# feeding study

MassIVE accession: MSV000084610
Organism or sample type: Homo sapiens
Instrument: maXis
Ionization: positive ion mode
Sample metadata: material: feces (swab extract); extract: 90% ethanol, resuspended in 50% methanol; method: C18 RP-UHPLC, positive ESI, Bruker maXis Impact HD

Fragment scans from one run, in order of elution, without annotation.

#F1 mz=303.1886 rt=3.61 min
288.208 6
271.183 2
270.198 9
260.214 8
258.187 2
257.183 36
248.177 30
244.147 6
243.187 4
240.171 8
239.172 58
235.200 3
234.195 18
226.169 7
136.088 10
111.075 7
110.072 100
109.064 10
99.080 2
95.060 3
93.045 10
83.061 7

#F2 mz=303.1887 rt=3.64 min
288.210 7
270.198 10
260.214 9
257.182 25
249.181 2
248.177 21
244.183 2
243.188 4
240.172 4
239.172 41
234.180 8
226.167 4
190.134 3
156.077 3
136.088 8
111.074 7
110.072 100
109.064 12
99.081 2
95.061 4
93.046 12
83.061 11

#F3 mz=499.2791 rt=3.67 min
497.245 19
481.278 12
480.276 39
479.258 10
454.290 20
453.280 35
452.282 100
434.269 21
416.260 9
267.157 22
187.107 12
173.082 9
156.077 77
155.070 25
133.086 27
130.086 8
129.103 10
111.046 9
110.071 49
99.045 18
89.060 33
87.045 12

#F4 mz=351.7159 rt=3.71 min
349.206 12
319.708 19
310.698 13
294.150 19
288.204 14
271.182 11
270.198 11
257.183 68
248.178 52
248.142 63
239.172 60
234.182 15
226.168 11
180.103 11
138.093 11
136.083 11
123.082 23
116.071 70
110.071 100
95.060 15
84.081 14
70.065 29

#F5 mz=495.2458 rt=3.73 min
495.245 100
493.262 2
480.275 2
477.297 3
454.294 2
453.277 3
452.279 14
438.251 3
437.240 22
267.153 2
267.129 2
265.104 2
251.153 2
251.128 1
249.093 2
215.143 2
185.095 2
156.078 4
129.103 1
120.082 2
110.072 8
109.069 2

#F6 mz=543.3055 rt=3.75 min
543.298 15
541.286 33
523.275 12
287.150 17
201.124 10
199.097 13
195.119 11
177.114 25
175.097 25
173.083 20
156.075 13
155.071 59
137.058 13
134.089 10
133.087 100
131.071 15
129.056 13
125.060 19
111.045 43
99.045 48
89.061 79
87.044 38

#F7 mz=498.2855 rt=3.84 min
498.285 100
496.286 14
495.283 34
480.276 4
455.303 2
454.293 7
453.280 6
452.280 23
434.269 2
418.229 2
267.159 2
263.144 3
237.112 2
213.130 2
201.128 2
180.100 2
170.062 2
156.079 13
129.103 3
123.081 2
110.071 9
86.097 3

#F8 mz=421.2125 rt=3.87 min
316.168 25
290.118 12
262.120 27
255.081 20
227.084 18
217.100 14
203.082 7
185.069 9
176.091 10
175.088 41
173.074 9
167.072 9
159.093 13
158.061 38
157.078 32
146.061 9
132.045 20
131.069 16
130.066 100
125.023 7
111.044 8
84.082 13

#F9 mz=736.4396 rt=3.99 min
736.441 25
720.417 21
719.412 44
349.189 7
305.161 11
287.151 11
261.135 9
243.126 9
221.139 7
213.125 19
199.098 9
177.114 40
175.098 8
173.082 14
155.072 28
133.087 100
131.071 8
125.061 8
111.045 14
99.045 12
89.060 46
87.045 16

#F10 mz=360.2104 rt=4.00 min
344.174 11
199.100 18
166.091 14
155.072 39
144.078 17
137.061 11
133.088 74
129.055 29
125.060 20
122.066 30
116.072 11
111.045 75
110.073 27
109.065 14
99.046 74
95.087 13
95.049 12
89.061 100
87.044 76
86.096 43
83.050 26
69.033 21

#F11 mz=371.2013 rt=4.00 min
349.187 10
347.171 25
331.174 22
305.160 25
303.144 22
261.132 15
209.081 24
207.114 33
166.090 12
164.109 86
164.071 17
133.088 11
124.078 19
123.080 13
120.089 14
119.086 100
111.045 16
99.044 33
91.055 43
89.060 44
87.045 26
85.029 12

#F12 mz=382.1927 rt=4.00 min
382.192 100
380.247 79
379.690 12
375.204 20
349.189 11
347.228 24
347.170 14
331.177 10
329.214 23
323.093 15
321.079 16
318.211 13
305.161 22
303.143 13
269.193 36
251.180 24
161.065 10
147.118 23
107.087 13
99.045 16
89.061 12
87.046 10
